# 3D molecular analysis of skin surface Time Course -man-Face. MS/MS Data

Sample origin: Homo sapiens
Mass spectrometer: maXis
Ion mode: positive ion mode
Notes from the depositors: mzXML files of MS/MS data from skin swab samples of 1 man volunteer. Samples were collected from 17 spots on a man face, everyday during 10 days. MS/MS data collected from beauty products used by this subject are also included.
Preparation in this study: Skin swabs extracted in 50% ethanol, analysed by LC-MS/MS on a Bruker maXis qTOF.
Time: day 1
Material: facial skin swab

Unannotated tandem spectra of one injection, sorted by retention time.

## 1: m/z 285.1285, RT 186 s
101.065:25
119.957:12
140.963:12
180.923:18
182.942:2
191.170:10
201.027:18
215.016:11
224.922:20
239.132:14
244.244:14
247.176:12
252.129:18
257.241:16
260.243:9
261.062:10
263.844:7
268.171:12
268.272:18
269.134:10
275.109:12
283.172:11
285.131:100

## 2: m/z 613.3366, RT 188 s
173.099:20
205.051:21
217.087:21
223.060:22
242.059:21
249.117:18
267.113:18
268.154:24
307.105:18
349.194:19
367.201:26
369.218:20
413.130:21
415.074:18
458.247:27
478.290:22
482.154:29
525.125:23
548.088:27
548.554:20
569.275:31
576.053:22
588.791:27
593.281:22
610.113:19
610.792:22
611.579:39
613.336:100

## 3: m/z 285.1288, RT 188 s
95.101:6
123.112:16
135.078:19
139.018:13
146.027:19
159.122:10
199.838:8
219.210:15
220.095:4
225.092:16
231.176:13
232.085:16
243.240:10
244.241:14
247.130:10
257.888:5
267.003:16
267.204:8
283.102:7
283.139:15
283.276:9
285.131:100

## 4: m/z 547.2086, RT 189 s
178.094:59
226.085:49
234.118:49
247.076:65
285.118:62
294.251:92
298.149:49
307.105:62
321.172:70
326.250:59
386.205:65
401.211:52
417.190:56
419.180:48
420.183:45
420.256:54
431.212:69
443.746:66
489.300:59
495.217:62
526.180:100
526.511:65
527.244:73
536.212:65
537.895:89
542.706:89
543.801:46
545.027:62

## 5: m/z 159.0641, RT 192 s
128.950:39
132.042:38
140.956:34
141.090:26
141.948:24
142.998:25
143.107:24
146.969:27
153.104:31
157.083:34
159.067:100

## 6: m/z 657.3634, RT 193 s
97.022:38
181.049:34
223.114:24
247.089:27
259.063:37
267.162:34
277.001:37
290.165:35
311.049:27
326.059:53
339.030:26
363.075:27
409.095:39
514.688:31
514.810:34
523.084:25
524.310:29
580.897:33
613.175:34
617.485:40
639.181:50
644.334:29
652.493:46
654.315:31
655.229:33
655.348:25
655.384:27
657.356:100

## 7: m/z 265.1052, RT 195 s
111.960:48
126.082:55
127.050:24
128.059:32
145.060:38
151.038:34
155.059:25
156.047:32
159.037:25
169.079:23
173.065:93
175.021:8
176.089:18
184.047:27
186.064:36
190.063:31
191.911:44
203.067:28
205.065:34
205.085:100
205.131:33
206.081:33
217.088:47
229.141:26
235.102:29
245.130:28
248.085:27
263.127:39

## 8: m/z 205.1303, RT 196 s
118.941:31
143.024:33
145.062:44
145.909:48
169.092:30
169.961:26
178.123:32
194.076:61
195.980:40
205.132:100

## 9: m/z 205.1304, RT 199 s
108.039:1
113.982:10
128.833:9
142.924:10
143.998:9
144.939:9
155.992:7
159.117:11
162.010:10
163.941:8
173.052:10
178.120:20
179.118:10
185.083:11
188.070:8
189.108:11
192.099:12
195.084:10
196.158:8
203.064:10
203.125:11
205.130:100

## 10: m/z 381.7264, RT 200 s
111.981:55
181.081:91
186.013:62
188.103:100
192.996:71
200.985:71
207.094:67
222.110:59
225.116:90
239.089:71
254.048:66
257.004:43
261.307:52
265.110:48
267.117:86
293.166:48
295.043:64
299.067:59
300.200:93
303.101:69
327.164:81
327.214:53
347.307:48
349.227:60
360.943:72
366.664:72
379.171:93
379.209:48

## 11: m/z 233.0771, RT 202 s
123.081:8
125.966:7
130.006:12
133.966:9
137.094:8
151.937:7
153.065:6
157.959:8
159.949:10
161.041:6
164.957:9
166.070:10
178.134:9
191.082:8
193.129:11
196.072:6
201.019:8
202.109:10
206.047:7
208.937:8
208.977:6
214.081:8
215.022:6
217.026:5
218.936:7
223.078:5
231.098:9
233.077:100

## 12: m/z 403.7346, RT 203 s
123.048:22
132.070:55
133.087:98
137.056:89
147.885:67
160.943:55
174.101:60
177.049:82
207.103:65
224.955:25
233.263:24
246.776:29
250.807:51
254.296:100
265.162:55
304.888:73
309.153:73
349.149:96
357.089:51
383.083:73
384.237:85
391.212:98
395.230:60
399.200:80
400.892:22
401.147:71
402.196:58

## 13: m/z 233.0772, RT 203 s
111.090:16
131.004:12
135.048:3
143.103:9
144.992:14
150.916:11
154.982:8
159.070:10
169.080:7
175.029:10
184.080:12
189.942:10
190.942:12
192.085:16
193.132:8
201.092:14
206.940:10
211.954:9
217.768:9
218.933:9
226.947:8
230.977:9
231.096:7
233.080:100

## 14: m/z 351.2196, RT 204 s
120.086:55
185.208:49
226.136:65
232.886:52
250.911:65
251.230:72
253.120:67
267.166:75
267.237:59
286.104:39
290.063:22
290.134:55
291.101:67
291.142:45
312.110:46
313.169:52
321.155:75
329.049:41
335.190:36
344.084:65
344.845:19
349.175:100
349.269:48

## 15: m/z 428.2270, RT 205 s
109.062:23
132.074:23
137.066:27
157.133:24
183.090:27
210.102:29
227.067:19
265.094:16
274.901:20
277.080:15
294.138:19
297.050:20
306.161:19
314.206:15
316.142:18
338.148:15
351.698:21
356.221:25
385.002:21
391.212:15
396.228:22
411.278:24
413.175:22
417.243:24
425.241:20
426.214:19
426.255:24
428.228:100

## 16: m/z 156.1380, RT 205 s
109.104:100
114.567:83
139.072:76

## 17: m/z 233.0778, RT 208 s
115.077:9
119.085:12
125.106:12
128.950:9
128.989:12
134.046:15
146.003:11
158.964:13
169.098:14
169.984:10
173.951:11
174.017:10
179.964:14
185.037:13
190.049:10
191.022:15
198.115:8
203.169:13
206.093:15
206.948:9
209.093:14
210.936:12
216.106:8
223.120:11
226.124:11
231.107:10
231.164:19
233.079:100

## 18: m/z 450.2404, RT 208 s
143.069:21
154.079:26
166.972:22
193.082:28
229.033:19
230.922:20
241.184:20
246.086:21
269.026:27
269.147:27
276.177:35
285.159:27
295.187:24
309.149:22
318.148:29
319.132:22
325.866:26
363.201:27
368.209:25
388.882:33
430.985:33
431.672:18
433.244:20
433.377:21
435.208:24
446.207:23
448.522:32
450.244:100

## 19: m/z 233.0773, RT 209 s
95.867:7
125.839:6
143.091:9
149.092:9
151.066:9
193.077:7
203.061:10
206.945:7
207.037:9
208.931:7
212.961:9
215.989:9
221.097:1
226.944:7
233.080:100

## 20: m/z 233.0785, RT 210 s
81.087:13
100.967:11
134.970:11
139.117:11
141.825:4
161.972:12
163.040:10
175.026:17
177.001:11
188.196:3
190.903:7
197.155:11
208.926:3
210.153:5
213.039:6
213.080:12
214.101:12
217.082:8
218.080:6
221.944:8
227.031:12
229.268:9
231.055:10
231.099:15
231.216:11
233.076:100

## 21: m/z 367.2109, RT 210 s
95.109:59
105.069:47
111.081:92
156.806:16
167.072:89
183.141:14
193.835:72
205.135:53
207.040:30
209.144:50
212.177:62
214.748:30
214.832:19
245.225:67
253.142:67
274.192:47
307.102:67
309.176:59
326.225:53
335.182:81
347.278:16
349.205:58
350.247:45
365.134:100
365.193:95
365.259:62

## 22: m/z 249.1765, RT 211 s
160.910:38
206.131:49
229.072:45
230.131:39
245.063:40
247.117:28
249.180:100

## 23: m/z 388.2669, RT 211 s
109.066:19
149.102:10
160.138:22
167.067:42
205.126:100
218.071:14
225.086:20
235.075:24
273.172:15
284.685:38
318.155:17
325.172:27
337.965:22
338.986:21
346.158:18
351.097:22
352.228:22
353.424:6
357.078:15
365.206:18
386.315:23

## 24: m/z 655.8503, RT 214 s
102.074:53
160.138:61
221.132:58
223.090:53
232.100:76
239.086:59
253.088:54
256.028:59
263.118:68
285.132:78
299.070:80
351.198:56
353.203:54
367.224:78
371.232:54
403.143:59
445.303:69
492.704:76
502.882:63
527.331:71
601.668:85
611.540:76
644.354:54
644.859:63
647.450:68
652.371:68
652.696:100
654.157:75

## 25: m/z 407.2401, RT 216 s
123.112:86
153.065:79
158.090:10
185.088:76
186.067:76
187.029:79
199.799:93
213.080:66
215.145:66
251.792:9
255.112:53
293.095:81
295.180:67
317.126:9
324.172:38
345.185:64
347.044:22
347.192:62
348.202:97
349.168:81
358.411:29
362.189:24
387.039:67
387.168:59
387.207:59
403.723:100
404.251:53
405.232:36

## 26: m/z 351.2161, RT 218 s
163.109:33
164.990:45
174.027:44
191.986:38
199.102:55
201.137:78
249.017:43
258.250:31
262.947:28
280.887:44
303.142:49
305.142:46
315.078:26
326.941:27
349.162:66
349.201:38
351.212:100

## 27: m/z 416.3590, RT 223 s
110.974:91
132.070:64
145.064:80
190.066:57
205.088:64
206.997:68
215.028:68
227.193:100
235.096:61
253.192:36
256.073:73
265.117:61
269.065:48
273.001:100
287.138:59
296.104:77
307.169:89
313.941:54
315.162:70
336.156:64
352.232:50
361.189:89
371.133:93
397.115:52
400.143:61
411.368:30
413.280:39
414.171:66

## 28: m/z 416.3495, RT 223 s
145.071:30
153.092:39
167.064:23
173.060:27
180.145:27
217.086:35
218.091:14
220.080:22
224.284:10
259.024:28
271.087:19
285.223:18
307.175:24
325.233:28
328.143:46
347.129:28
359.104:20
361.151:30
361.662:46
378.271:22
393.088:40
396.263:32
397.199:22
413.260:24
416.351:100

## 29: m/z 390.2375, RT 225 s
99.040:41
104.072:17
158.103:100
158.197:28
162.832:71
177.089:78
181.124:43
199.093:67
206.167:41
217.076:50
219.030:38
231.055:76
233.023:52
251.170:74
253.088:41
264.084:59
301.219:59
307.144:47
317.123:71
317.988:59
327.176:78
344.217:50
359.149:72
370.926:17
371.044:17
371.328:31
371.363:29
387.137:60

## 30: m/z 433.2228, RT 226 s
107.062:24
117.013:33
131.052:32
133.103:26
143.122:27
150.979:28
170.106:24
173.096:22
186.053:27
187.114:24
197.021:26
205.111:28
221.100:24
239.086:24
241.113:27
244.126:26
263.040:24
283.169:22
289.125:28
293.212:26
307.164:100
308.167:39
315.848:22
335.171:34
349.179:37
361.186:29
362.179:24
382.028:27
